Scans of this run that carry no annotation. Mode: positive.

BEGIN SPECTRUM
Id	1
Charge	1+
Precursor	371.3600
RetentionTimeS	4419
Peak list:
    190.1635 : 38
    216.1847 : 44
    230.1948 : 41
    234.2161 : 41
    244.2227 : 100
    245.2159 : 69
    258.2299 : 46
    259.2341 : 49
    260.2609 : 69
    261.2493 : 51
    274.3148 : 43
    275.3007 : 43
    288.3614 : 40
    289.2831 : 52
END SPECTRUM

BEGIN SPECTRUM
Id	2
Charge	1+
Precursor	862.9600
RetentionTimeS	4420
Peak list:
    106.9002 : 20
    106.9797 : 20
    123.1152 : 19
    124.1117 : 44
    171.1124 : 100
    184.0729 : 96
    186.8334 : 17
    203.1387 : 60
    283.1988 : 17
    311.2938 : 39
    353.0087 : 17
    549.6102 : 28
    843.9349 : 34
    844.9340 : 35
END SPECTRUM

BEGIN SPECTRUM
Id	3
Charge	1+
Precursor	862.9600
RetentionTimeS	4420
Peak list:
    370.4372 : 3
    563.7001 : 6
    577.8457 : 3
    578.7533 : 3
    589.7259 : 5
    591.8157 : 4
    606.9223 : 5
    734.0194 : 2
    764.9546 : 4
    802.9285 : 3
    827.0886 : 4
    844.1217 : 27
    845.1521 : 51
    846.0317 : 100
END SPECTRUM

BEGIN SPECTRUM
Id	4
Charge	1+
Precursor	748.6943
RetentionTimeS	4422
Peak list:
    109.1014 : 5
    119.9546 : 3
    184.0729 : 100
    185.0769 : 15
    282.3152 : 3
    386.2740 : 4
    403.9743 : 3
    489.0377 : 4
    521.5761 : 4
    577.6479 : 7
    626.1557 : 4
    661.7291 : 3
    672.9436 : 4
    703.7316 : 3
END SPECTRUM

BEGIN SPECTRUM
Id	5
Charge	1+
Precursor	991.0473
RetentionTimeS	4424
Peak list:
    577.6073 : 52
    579.6508 : 41
    605.6337 : 57
    607.6653 : 6
    661.7984 : 4
    663.7716 : 7
    689.7551 : 100
    690.7476 : 3
    691.7902 : 73
    692.5063 : 3
    717.7996 : 57
    719.8481 : 3
    973.1333 : 5
    974.0668 : 12
END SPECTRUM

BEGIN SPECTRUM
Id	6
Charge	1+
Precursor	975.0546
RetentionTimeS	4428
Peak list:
    577.5670 : 5
    675.8380 : 8
    689.8325 : 5
    692.7606 : 4
    701.6792 : 8
    703.8386 : 5
    900.1000 : 4
    922.1111 : 25
    939.2915 : 11
    940.1549 : 75
    956.3387 : 15
    957.2549 : 49
    958.1395 : 100
    959.0513 : 5
END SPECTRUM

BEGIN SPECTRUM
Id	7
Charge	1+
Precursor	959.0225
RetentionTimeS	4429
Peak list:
    659.8372 : 2
    906.1248 : 11
    924.1337 : 100
    940.2117 : 5
    941.2332 : 18
    942.1555 : 29
END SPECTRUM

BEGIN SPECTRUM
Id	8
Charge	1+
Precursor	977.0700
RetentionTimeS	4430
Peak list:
    563.5453 : 3
    592.7990 : 2
    675.8510 : 2
    677.7426 : 4
    691.8799 : 3
    703.8232 : 4
    705.8496 : 4
    922.0150 : 2
    941.2286 : 9
    942.1387 : 12
    959.1467 : 100
    960.1315 : 8
END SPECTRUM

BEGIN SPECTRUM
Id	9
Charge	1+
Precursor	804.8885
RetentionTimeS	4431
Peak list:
    184.0731 : 2
    244.2631 : 2
    268.2996 : 2
    272.2944 : 8
    282.3151 : 13
    296.3308 : 31
    297.3342 : 2
    300.3254 : 100
    301.3292 : 7
    328.3570 : 6
    356.3880 : 4
    786.8773 : 9
    787.8811 : 2
    804.8897 : 45
END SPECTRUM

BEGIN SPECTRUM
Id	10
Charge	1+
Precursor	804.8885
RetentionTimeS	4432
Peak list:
    272.2968 : 7
    282.3476 : 9
    296.3493 : 15
    300.3181 : 100
    301.0404 : 6
    328.4045 : 8
    356.4217 : 6
    787.0334 : 76
    787.9265 : 7
END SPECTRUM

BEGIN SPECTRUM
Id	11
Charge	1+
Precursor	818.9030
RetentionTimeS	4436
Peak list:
    184.0620 : 5
    534.8003 : 2
    562.8224 : 9
    580.7523 : 3
    590.9106 : 3
    633.7825 : 3
    773.0275 : 4
    800.9629 : 35
    802.0294 : 100
END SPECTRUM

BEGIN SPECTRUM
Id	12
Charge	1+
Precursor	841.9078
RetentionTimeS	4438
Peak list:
    517.6225 : 12
    603.7996 : 13
    631.7760 : 11
    645.8007 : 11
    659.8995 : 9
    673.8502 : 12
    687.9015 : 12
    715.9208 : 13
    729.9413 : 11
    743.9203 : 10
    757.9868 : 12
    771.9688 : 11
    815.1543 : 10
    824.0414 : 100
END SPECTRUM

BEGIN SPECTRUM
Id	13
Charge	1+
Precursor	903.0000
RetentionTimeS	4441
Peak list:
    577.8080 : 3
    601.7002 : 5
    602.6947 : 3
    603.6635 : 25
    605.7381 : 3
    629.7688 : 3
    650.9457 : 7
    842.9939 : 3
    844.0933 : 3
    845.0393 : 5
    868.0969 : 6
    884.1963 : 14
    885.1710 : 33
    886.0840 : 100
END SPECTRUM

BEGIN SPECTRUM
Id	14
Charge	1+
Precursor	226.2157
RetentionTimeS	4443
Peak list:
    86.1061 : 54
    100.0975 : 34
    123.1611 : 10
    136.1136 : 6
    141.1161 : 32
    150.1711 : 30
    155.1505 : 10
    166.1632 : 32
    167.1687 : 100
    168.2195 : 6
    180.1691 : 8
    184.2186 : 5
    208.1586 : 33
    209.1570 : 21
END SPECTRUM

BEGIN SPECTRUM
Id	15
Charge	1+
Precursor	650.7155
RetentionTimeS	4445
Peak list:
    300.3585 : 3
    328.3685 : 100
    329.1696 : 3
    356.4216 : 12
    370.4284 : 7
    412.5042 : 10
    454.5449 : 6
    496.6013 : 9
    594.7107 : 2
    632.7185 : 3
END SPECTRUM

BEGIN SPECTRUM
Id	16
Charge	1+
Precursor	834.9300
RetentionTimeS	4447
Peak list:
    184.0585 : 7
    356.2197 : 18
    357.2749 : 14
    535.5779 : 10
    563.6410 : 9
    567.6614 : 9
    635.5441 : 10
    680.8325 : 50
    736.9210 : 8
    744.8781 : 7
    747.4760 : 9
    774.7241 : 14
    816.8430 : 85
    817.9352 : 100
END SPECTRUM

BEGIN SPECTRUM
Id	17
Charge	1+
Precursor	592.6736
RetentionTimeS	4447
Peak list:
    284.3309 : 1
    592.6737 : 100
END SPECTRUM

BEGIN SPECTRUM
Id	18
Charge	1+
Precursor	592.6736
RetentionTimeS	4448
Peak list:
    574.7868 : 100
END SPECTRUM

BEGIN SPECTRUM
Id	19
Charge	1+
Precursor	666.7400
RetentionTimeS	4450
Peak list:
    648.0167 : 51
    649.0148 : 4
    666.7369 : 100
END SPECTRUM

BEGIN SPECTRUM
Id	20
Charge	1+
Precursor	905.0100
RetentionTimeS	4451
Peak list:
    548.5525 : 2
    549.7227 : 3
    577.6998 : 6
    603.6649 : 21
    604.7670 : 4
    605.6570 : 38
    607.7565 : 3
    631.6775 : 7
    806.9031 : 3
    844.2419 : 2
    846.7046 : 3
    886.3550 : 11
    887.4897 : 63
    888.1047 : 100
END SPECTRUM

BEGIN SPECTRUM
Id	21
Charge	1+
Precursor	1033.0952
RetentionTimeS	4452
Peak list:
    95.0854 : 58
    109.1015 : 58
    115.0758 : 51
    121.1005 : 60
    196.8933 : 46
    202.1220 : 63
    204.1009 : 71
    220.1313 : 72
    313.2148 : 49
    549.2564 : 47
    637.6937 : 68
    756.0322 : 51
    928.5128 : 48
    1015.0397 : 100
END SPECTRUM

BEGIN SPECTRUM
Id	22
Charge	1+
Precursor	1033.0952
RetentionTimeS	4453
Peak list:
    731.8594 : 17
    734.0291 : 14
    745.9122 : 21
    761.8131 : 14
    968.2587 : 32
    969.1107 : 15
    977.1121 : 18
    980.2218 : 36
    983.9271 : 23
    997.2180 : 16
    998.1879 : 19
    999.8718 : 100
    1015.1201 : 85
    1016.0166 : 92
END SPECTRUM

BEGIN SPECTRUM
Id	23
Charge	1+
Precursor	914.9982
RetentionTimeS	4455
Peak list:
    590.7923 : 7
    630.8660 : 11
    646.7932 : 9
    817.1356 : 17
    831.1290 : 6
    854.8856 : 6
    857.0536 : 15
    859.1079 : 6
    873.1542 : 7
    879.0565 : 8
    880.1013 : 36
    883.0806 : 9
    897.0248 : 84
    898.0900 : 100
END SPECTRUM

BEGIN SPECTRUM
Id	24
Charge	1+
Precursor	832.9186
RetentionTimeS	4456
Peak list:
    184.0580 : 5
    268.3058 : 5
    272.3254 : 5
    282.2614 : 5
    300.3355 : 27
    352.3476 : 4
    355.2101 : 10
    356.3080 : 24
    576.8627 : 6
    772.4882 : 5
    787.1165 : 9
    797.8285 : 6
    815.1053 : 92
    816.0940 : 100
END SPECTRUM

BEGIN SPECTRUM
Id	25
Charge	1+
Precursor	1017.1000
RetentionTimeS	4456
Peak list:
    92.9413 : 27
    123.1172 : 35
    160.8259 : 29
    214.0982 : 35
    217.1216 : 100
    317.2402 : 30
    428.7250 : 28
    484.2529 : 29
    580.0953 : 31
    717.6581 : 38
    850.9012 : 33
    931.9391 : 33
    988.9850 : 33
    999.1135 : 49
END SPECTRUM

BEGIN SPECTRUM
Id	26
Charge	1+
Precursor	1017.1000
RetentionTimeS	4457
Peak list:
    603.7871 : 13
    605.6572 : 22
    661.7817 : 12
    687.8192 : 13
    688.7426 : 12
    689.8474 : 18
    715.8202 : 26
    717.6903 : 46
    941.0524 : 11
    961.1068 : 9
    964.1832 : 15
    982.2275 : 51
    999.1162 : 69
    1000.1971 : 100
END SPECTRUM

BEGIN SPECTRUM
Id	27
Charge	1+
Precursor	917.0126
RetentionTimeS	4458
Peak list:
    537.7225 : 2
    617.6573 : 5
    819.2007 : 6
    857.0861 : 6
    858.0173 : 3
    859.1434 : 4
    881.0339 : 6
    882.1597 : 25
    883.1862 : 3
    885.1075 : 5
    887.2112 : 3
    898.1764 : 5
    899.2332 : 64
    900.1418 : 100
END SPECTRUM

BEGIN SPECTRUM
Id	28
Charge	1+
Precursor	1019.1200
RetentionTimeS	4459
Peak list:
    577.6573 : 6
    605.6587 : 91
    606.3010 : 4
    607.7291 : 5
    633.7634 : 9
    689.8969 : 12
    691.8209 : 10
    717.8245 : 100
    719.8696 : 64
    745.8262 : 16
    964.1056 : 3
    983.3856 : 4
    1001.2463 : 25
    1002.2343 : 12
END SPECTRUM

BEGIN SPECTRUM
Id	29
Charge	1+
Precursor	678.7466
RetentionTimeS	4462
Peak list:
    272.3337 : 100
    310.3658 : 18
    356.4370 : 20
    394.4867 : 2
    440.6649 : 2
    464.5579 : 3
    506.7653 : 4
    524.7024 : 4
    548.7189 : 8
    590.7696 : 7
    660.9081 : 26
    661.7369 : 21
END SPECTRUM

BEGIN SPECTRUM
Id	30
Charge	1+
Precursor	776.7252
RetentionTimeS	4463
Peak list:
    93.9562 : 4
    119.0852 : 4
    184.0728 : 100
    185.0766 : 5
    272.2931 : 11
    282.3129 : 6
    296.3301 : 6
    300.3235 : 10
    385.2725 : 32
    392.2918 : 7
    492.5493 : 8
    520.5861 : 5
    576.6395 : 4
    730.7838 : 6
END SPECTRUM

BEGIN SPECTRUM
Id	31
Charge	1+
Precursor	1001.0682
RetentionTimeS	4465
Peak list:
    97.1008 : 60
    98.9036 : 27
    106.8988 : 45
    115.8455 : 27
    119.0631 : 38
    184.0719 : 100
    294.8601 : 33
    333.1874 : 36
    546.9064 : 37
    755.8757 : 30
    788.0598 : 48
    808.5936 : 31
    907.1858 : 36
    983.0626 : 60
END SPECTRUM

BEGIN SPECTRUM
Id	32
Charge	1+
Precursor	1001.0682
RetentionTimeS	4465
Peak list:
    538.7656 : 5
    658.7480 : 3
    676.7637 : 3
    927.1497 : 15
    940.9807 : 3
    943.2034 : 3
    948.2687 : 12
    965.1115 : 8
    966.1606 : 100
    967.3370 : 4
    971.1088 : 3
    973.1726 : 3
    983.0215 : 55
    984.1549 : 36
END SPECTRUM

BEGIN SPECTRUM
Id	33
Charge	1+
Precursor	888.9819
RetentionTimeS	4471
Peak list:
    548.7946 : 3
    576.8308 : 6
    577.8406 : 4
    589.7157 : 4
    590.8959 : 5
    604.9092 : 4
    622.9048 : 3
    646.7631 : 4
    828.6506 : 4
    853.1552 : 3
    854.1222 : 8
    871.0680 : 53
    872.1063 : 100
    872.7678 : 3
END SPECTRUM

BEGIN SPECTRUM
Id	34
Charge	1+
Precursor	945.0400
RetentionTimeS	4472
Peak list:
    590.8030 : 3
    620.6581 : 7
    650.9301 : 4
    676.8467 : 13
    885.0868 : 4
    886.1512 : 8
    887.1224 : 9
    898.8762 : 4
    909.0509 : 8
    910.1683 : 8
    913.1725 : 5
    926.1356 : 12
    927.1171 : 41
    928.0967 : 100
END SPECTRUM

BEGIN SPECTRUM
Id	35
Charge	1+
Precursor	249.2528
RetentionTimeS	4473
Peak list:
    118.1224 : 37
    132.1380 : 100
END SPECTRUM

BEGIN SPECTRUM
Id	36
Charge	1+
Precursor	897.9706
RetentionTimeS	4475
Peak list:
    561.7091 : 11
    603.7620 : 11
    687.9434 : 11
    715.8905 : 12
    743.9751 : 11
    757.9788 : 15
    771.9054 : 15
    799.9973 : 11
    814.0038 : 13
    828.0181 : 13
    842.0581 : 14
    871.1764 : 17
    880.0684 : 100
    880.9916 : 12
END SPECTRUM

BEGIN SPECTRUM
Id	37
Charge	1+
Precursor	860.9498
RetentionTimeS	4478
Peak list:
    300.3695 : 2
    608.5942 : 2
    842.9609 : 20
    844.0078 : 100
END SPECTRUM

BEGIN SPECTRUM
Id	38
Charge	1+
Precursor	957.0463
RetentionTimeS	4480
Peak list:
    632.7866 : 5
    688.9125 : 7
    859.1720 : 13
    897.2689 : 6
    899.2189 : 23
    901.3162 : 7
    907.2170 : 6
    915.2281 : 9
    921.3064 : 11
    922.1720 : 41
    925.1866 : 7
    938.2279 : 16
    939.1991 : 93
    940.1525 : 100
END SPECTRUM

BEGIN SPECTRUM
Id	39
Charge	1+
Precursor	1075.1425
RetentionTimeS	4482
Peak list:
    661.7060 : 10
    691.8981 : 10
    773.8424 : 9
    891.9752 : 8
    987.1833 : 8
    997.9485 : 43
    1005.1573 : 7
    1010.1813 : 10
    1012.3156 : 7
    1022.3450 : 19
    1027.9686 : 100
    1040.1600 : 27
    1057.1517 : 70
    1058.1079 : 34
END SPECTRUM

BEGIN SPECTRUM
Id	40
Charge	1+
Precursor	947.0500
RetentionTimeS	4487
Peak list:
    183.1811 : 2
    850.0134 : 3
    884.0201 : 2
    886.8322 : 3
    887.8030 : 3
    912.1278 : 4
    928.2667 : 9
    929.2451 : 33
    930.0857 : 100
    930.8976 : 5
END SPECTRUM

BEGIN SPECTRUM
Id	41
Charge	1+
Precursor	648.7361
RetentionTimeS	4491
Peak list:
    647.7259 : 20
    648.4198 : 1
    648.5085 : 1
    648.7365 : 100
    648.9095 : 1
    649.0030 : 1
END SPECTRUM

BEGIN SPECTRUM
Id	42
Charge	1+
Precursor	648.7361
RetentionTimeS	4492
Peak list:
    648.2922 : 35
    648.9731 : 100
END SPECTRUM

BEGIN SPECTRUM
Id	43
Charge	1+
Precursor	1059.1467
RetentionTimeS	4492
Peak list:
    183.1348 : 28
    184.0723 : 40
    193.1629 : 28
    217.1217 : 100
    229.1390 : 32
    247.8512 : 26
    360.0318 : 33
    414.3069 : 30
    524.4938 : 31
    609.5180 : 31
    618.6014 : 40
    669.8076 : 30
    1019.7645 : 31
    1041.1447 : 70
END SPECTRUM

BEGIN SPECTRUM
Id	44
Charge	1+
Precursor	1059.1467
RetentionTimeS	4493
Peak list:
    761.0968 : 7
    883.8711 : 7
    950.4359 : 6
    961.5409 : 8
    987.1863 : 8
    996.2313 : 7
    999.3119 : 7
    1000.2676 : 9
    1003.2512 : 15
    1006.4277 : 29
    1024.2928 : 36
    1041.2716 : 87
    1042.2565 : 100
    1043.1539 : 8
END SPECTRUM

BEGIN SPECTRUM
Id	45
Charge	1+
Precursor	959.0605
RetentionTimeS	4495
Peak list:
    603.7307 : 2
    646.9014 : 2
    659.9131 : 2
    861.1284 : 3
    899.1158 : 7
    900.2184 : 3
    901.2129 : 5
    906.0714 : 3
    923.2034 : 5
    924.1322 : 19
    928.5454 : 2
    940.2654 : 7
    941.2640 : 55
    942.1558 : 100
END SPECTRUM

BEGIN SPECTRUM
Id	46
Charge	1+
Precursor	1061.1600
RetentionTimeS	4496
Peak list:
    93.0702 : 78
    134.9889 : 77
    135.0299 : 81
    154.0978 : 83
    193.9567 : 90
    242.0866 : 82
    272.1121 : 78
    284.1439 : 78
    293.7558 : 79
    447.3850 : 77
    477.5002 : 85
    478.0354 : 69
    897.1686 : 92
    913.1759 : 100
END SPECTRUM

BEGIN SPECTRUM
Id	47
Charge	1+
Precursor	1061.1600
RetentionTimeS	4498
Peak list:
    787.9373 : 3
    1006.0990 : 6
    1012.3348 : 3
    1017.4578 : 2
    1025.3182 : 8
    1026.3383 : 9
    1043.2386 : 100
    1044.2806 : 10
END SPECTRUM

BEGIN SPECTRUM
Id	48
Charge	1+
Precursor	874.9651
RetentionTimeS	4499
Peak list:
    111.1162 : 1
    124.9999 : 1
    184.0729 : 38
    185.0773 : 1
    300.3259 : 1
    356.3885 : 1
    554.1403 : 1
    562.6280 : 3
    590.6562 : 2
    618.6906 : 3
    856.9533 : 5
    857.9641 : 1
    874.9661 : 100
END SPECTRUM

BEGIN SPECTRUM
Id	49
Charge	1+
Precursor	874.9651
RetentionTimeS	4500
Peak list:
    184.0806 : 11
    300.3730 : 3
    356.3636 : 5
    562.7357 : 9
    563.7715 : 3
    575.5986 : 7
    577.6914 : 4
    590.8237 : 6
    601.7172 : 9
    618.8766 : 9
    689.8953 : 8
    829.0348 : 4
    857.0200 : 54
    858.0731 : 100
END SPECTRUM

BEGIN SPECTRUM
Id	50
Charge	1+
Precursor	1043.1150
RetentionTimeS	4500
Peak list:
    105.1235 : 18
    106.8959 : 24
    120.0901 : 18
    177.1505 : 18
    184.0727 : 100
    359.2124 : 19
    451.8704 : 17
    498.6073 : 20
    520.3453 : 18
    538.5889 : 27
    824.8098 : 23
    883.5907 : 17
    953.8500 : 18
    1025.0524 : 17
END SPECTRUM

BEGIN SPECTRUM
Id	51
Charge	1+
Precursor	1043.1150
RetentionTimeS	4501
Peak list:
    538.6519 : 5
    687.8040 : 15
    715.7371 : 11
    773.2986 : 3
    930.1675 : 2
    969.3752 : 10
    983.2314 : 5
    990.2406 : 13
    1007.2977 : 9
    1008.2078 : 100
    1009.0430 : 5
    1024.5710 : 5
    1025.3049 : 41
    1026.2780 : 35
END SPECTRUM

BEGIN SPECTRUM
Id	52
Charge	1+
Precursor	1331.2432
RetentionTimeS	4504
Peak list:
    666.8595 : 13
    694.7877 : 16
    695.7435 : 20
    697.6755 : 10
    722.7968 : 18
    723.8378 : 13
    1260.4872 : 12
    1272.6194 : 21
    1274.4396 : 10
    1286.6218 : 9
    1296.5432 : 15
    1313.7180 : 27
    1314.5557 : 100
    1315.5542 : 59
END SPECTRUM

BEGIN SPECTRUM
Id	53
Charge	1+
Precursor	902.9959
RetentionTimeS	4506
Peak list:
    590.8043 : 18
    591.8036 : 6
    603.6815 : 6
    646.8883 : 7
    647.9221 : 3
    885.1106 : 49
    886.1246 : 100
    887.1704 : 3
END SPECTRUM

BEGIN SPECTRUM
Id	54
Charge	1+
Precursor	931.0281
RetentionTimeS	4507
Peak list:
    324.3616 : 4
    352.3931 : 8
    590.6592 : 3
    604.6752 : 3
    618.6907 : 43
    619.6940 : 13
    622.6855 : 4
    646.7214 : 21
    647.7252 : 6
    650.7157 : 2
    674.7524 : 3
    913.0178 : 20
    914.0209 : 12
    931.0287 : 100
END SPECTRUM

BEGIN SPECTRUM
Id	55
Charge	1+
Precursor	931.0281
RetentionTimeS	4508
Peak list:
    618.8618 : 37
    619.8640 : 13
    646.8934 : 18
    647.8673 : 7
    913.2452 : 81
    914.2087 : 100
END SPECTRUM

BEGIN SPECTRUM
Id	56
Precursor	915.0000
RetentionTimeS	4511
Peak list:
    590.7187 : 7
    644.6167 : 6
    645.7266 : 13
    646.8337 : 11
    857.0453 : 5
    879.0919 : 12
    880.1443 : 22
    884.1376 : 10
    885.0450 : 12
    886.1825 : 10
    887.1366 : 6
    896.4529 : 13
    897.1010 : 59
    898.1255 : 100
END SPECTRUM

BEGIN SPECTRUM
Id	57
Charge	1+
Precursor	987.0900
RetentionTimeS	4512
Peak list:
    650.8568 : 3
    659.7413 : 5
    687.8226 : 3
    927.0941 : 4
    928.3121 : 4
    929.2965 : 5
    942.4564 : 3
    951.5242 : 5
    952.3276 : 11
    955.2456 : 3
    968.3475 : 17
    969.3857 : 47
    970.1816 : 100
    971.1326 : 3
END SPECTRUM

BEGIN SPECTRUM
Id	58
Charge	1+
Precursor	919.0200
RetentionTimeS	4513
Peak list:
    562.7802 : 9
    590.8724 : 9
    618.8016 : 5
    662.8362 : 12
    680.9231 : 6
    859.0848 : 17
    873.1637 : 7
    875.9208 : 9
    884.0654 : 5
    885.3022 : 7
    900.2388 : 26
    901.2587 : 85
    902.1470 : 100
    910.3853 : 5
END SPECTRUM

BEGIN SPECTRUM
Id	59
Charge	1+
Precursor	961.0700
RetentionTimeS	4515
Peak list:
    95.0851 : 45
    97.1011 : 64
    111.1162 : 56
    123.1154 : 51
    129.0705 : 37
    171.1169 : 100
    227.1796 : 39
    244.9950 : 71
    291.2308 : 46
    439.2334 : 48
    858.1364 : 46
    862.9085 : 46
    863.9158 : 70
    927.9351 : 38
END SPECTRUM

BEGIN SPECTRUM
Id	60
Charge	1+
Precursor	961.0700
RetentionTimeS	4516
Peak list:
    577.6953 : 4
    605.6437 : 5
    633.7205 : 2
    661.6115 : 4
    687.8882 : 3
    864.0973 : 3
    901.6952 : 3
    925.9260 : 21
    926.9597 : 4
    942.4672 : 7
    943.3329 : 26
    944.0594 : 100
    945.0443 : 7
END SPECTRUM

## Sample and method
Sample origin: Homo sapiens
MS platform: LTQ Orbitrap Velos
Time: 48 h
Treatment: icMERS-CoV infection
Method: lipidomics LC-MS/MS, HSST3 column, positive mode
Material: primary lung fibroblasts
Dataset: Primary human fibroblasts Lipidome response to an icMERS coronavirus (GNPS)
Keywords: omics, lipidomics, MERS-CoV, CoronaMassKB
